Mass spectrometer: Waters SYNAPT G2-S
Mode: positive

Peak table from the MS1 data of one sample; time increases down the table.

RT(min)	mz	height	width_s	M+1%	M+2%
23.11	677.4655	4.8e2	103	-	-
23.19	717.3604	9.4e2	41	-	-
23.19	789.6182	8.0e2	36	-	-
23.19	277.1919	6.9e2	37	-	-
23.19	836.6037	4.6e2	20	-	-
23.19	354.2841	4.5e2	37	-	-
23.25	719.5266	6.5e2	61	-	-
23.25	591.3857	6.1e2	24	-	-
23.25	600.4651	6.0e2	32	-	-
23.25	706.4957	5.6e2	78	-	-
23.33	705.1290	3.1e3	227	-	-
23.33	844.6792	1.4e3	51	-	-
23.33	816.6331	9.4e2	44	-	-
23.33	731.5267	8.0e2	87	-	-
23.33	703.4187	5.9e2	83	-	-
23.33	685.4290	5.4e2	49	-	-
23.33	847.6826	5.2e2	70	-	-
23.33	649.4215	5.1e2	79	-	-
23.33	745.5563	4.6e2	46	-	-
23.33	678.4728	4.3e2	49	-	-
23.39	775.6194	8.8e2	127	-	-
23.39	376.3569	7.6e2	161	-	-
23.39	345.1654	5.6e2	41	-	-
23.39	101.9497	5.2e2	49	-	-
23.39	407.3330	4.0e2	41	-	-
23.39	392.9072	3.8e2	34	-	-
23.39	195.1233	3.7e2	37	-	-
23.47	731.5379	8.3e2	83	-	-
23.47	776.5784	6.7e2	37	-	-
23.47	689.2026	5.9e2	71	-	-
23.47	129.1026	4.5e2	24	-	-
23.47	234.1857	4.4e2	54	-	-
23.53	827.6565	6.5e2	34	-	-
23.53	495.2629	6.5e2	185	-	-
23.53	709.4512	6.0e2	32	-	-
23.53	371.1028	5.6e2	32	-	-
23.53	299.1617	4.8e2	58	-	-
23.53	452.6059	4.4e2	29	-	-
23.53	224.1301	4.4e2	41	-	-
23.59	843.6868	2.6e3	41	-	-
23.59	818.6636	1.4e3	144	-	-
23.59	842.6564	9.1e2	49	-	-
23.59	811.5827	7.5e2	124	-	-
23.59	585.2785	7.0e2	32	-	-
23.59	774.5859	6.2e2	37	-	-
23.59	773.5896	5.9e2	29	-	-
23.59	505.1040	5.3e2	75	-	-
23.59	749.5091	4.2e2	25	-	-
23.59	101.0086	3.5e2	25	-	-
23.67	437.3128	1.2e3	120	-	-
23.67	788.6029	8.2e2	49	-	-
23.67	815.6184	7.6e2	17	-	-
23.67	753.4724	6.3e2	53	-	-
23.67	665.4553	6.0e2	41	-	-
23.67	831.6279	5.7e2	25	-	-
23.73	845.6972	3.1e3	49	-	-
23.73	803.6560	1.6e3	29	-	-
23.73	517.3467	7.4e2	136	-	-
23.73	561.3759	6.6e2	127	-	-
23.73	693.1763	5.5e2	58	-	-
23.73	733.5299	5.0e2	79	-	-
23.81	732.5423	8.3e2	66	-	-
23.81	278.9536	7.4e2	70	-	-
23.81	162.0916	6.0e2	32	-	-
23.81	270.3154	4.7e2	29	-	-
23.81	830.6457	3.9e2	25	-	-
23.87	787.6068	1.3e3	124	63	-
23.87	577.3636	7.9e2	79	-	-
23.87	802.6333	6.5e2	49	-	-
23.87	461.1930	6.4e2	41	-	-
23.87	707.4718	5.2e2	36	-	-
23.87	519.1779	5.1e2	70	-	-
23.87	516.5412	4.7e2	41	-	-
23.87	603.5174	4.7e2	32	-	-
23.87	427.3895	4.5e2	103	-	-
23.95	428.3722	7.0e2	181	-	-
23.95	348.1572	6.3e2	49	-	-
23.95	799.6174	5.7e2	36	-	-
23.95	699.4064	5.4e2	24	-	-
23.95	340.3916	4.9e2	37	-	-
23.95	485.3022	4.8e2	58	-	-
23.95	549.4851	4.5e2	83	-	-
23.95	571.2706	4.5e2	24	-	-
23.95	811.6168	4.2e2	29	-	-
24.01	827.6463	1.5e3	37	-	-
24.01	323.1942	6.9e2	34	-	-
24.01	687.4460	5.5e2	46	-	-
24.01	837.2184	4.2e2	42	-	-
24.01	193.1700	3.9e2	20	-	-
24.07	762.2059	1.2e3	36	-	-
24.07	673.3326	8.5e2	41	-	-
24.07	761.5906	6.9e2	41	-	-
24.07	840.6429	6.3e2	41	-	-
24.07	831.6392	5.7e2	49	-	-
24.07	748.5425	5.7e2	36	-	-
24.07	802.6004	4.3e2	20	-	-
24.07	213.8470	4.0e2	61	-	-
24.07	236.1637	3.5e2	37	-	-
24.15	844.6856	1.6e3	70	-	-
24.15	831.6910	1.2e3	78	-	-
24.15	629.3127	1.0e3	144	-	-
24.15	773.5869	8.3e2	20	-	-
24.15	841.6387	5.9e2	41	-	-
24.15	479.2727	5.2e2	32	-	-
24.15	256.2635	3.8e2	34	-	-
24.21	801.6263	1.4e3	29	-	-
24.21	842.6724	1.1e3	42	-	-
24.21	345.1417	5.0e2	32	-	-
24.21	838.6009	4.1e2	46	-	-
24.21	329.1922	4.0e2	41	-	-
24.29	817.6769	1.2e3	25	-	-
24.29	747.5445	7.0e2	29	-	-
24.29	847.7034	5.6e2	120	-	-
24.29	570.5952	4.7e2	63	-	-
24.35	836.2234	1.1e3	25	-	-
24.35	487.5114	9.0e2	32	-	-
24.35	614.1830	7.9e2	29	-	-
24.35	849.4444	5.2e2	32	-	-
24.35	438.3136	4.5e2	41	-	-
24.43	787.5945	1.2e3	66	-	-
24.43	640.5880	6.3e2	36	-	-
24.43	431.3907	6.2e2	49	-	-
24.43	537.4853	5.3e2	34	-	-
24.43	443.2202	4.4e2	46	-	-
24.49	351.0961	7.3e2	20	-	-
24.49	166.1343	6.9e2	75	-	-
24.49	495.2657	6.7e2	24	-	-
24.49	750.5631	6.6e2	90	-	-
24.49	760.5632	5.1e2	49	-	-
24.49	227.2008	5.1e2	44	-	-
24.49	824.5511	4.2e2	107	-	-
24.55	432.2792	5.7e2	158	-	-
24.55	703.5068	5.6e2	66	-	-
24.55	358.0666	4.1e2	34	-	-
24.55	296.1700	3.5e2	20	-	-
24.63	415.2541	6.4e2	42	-	-
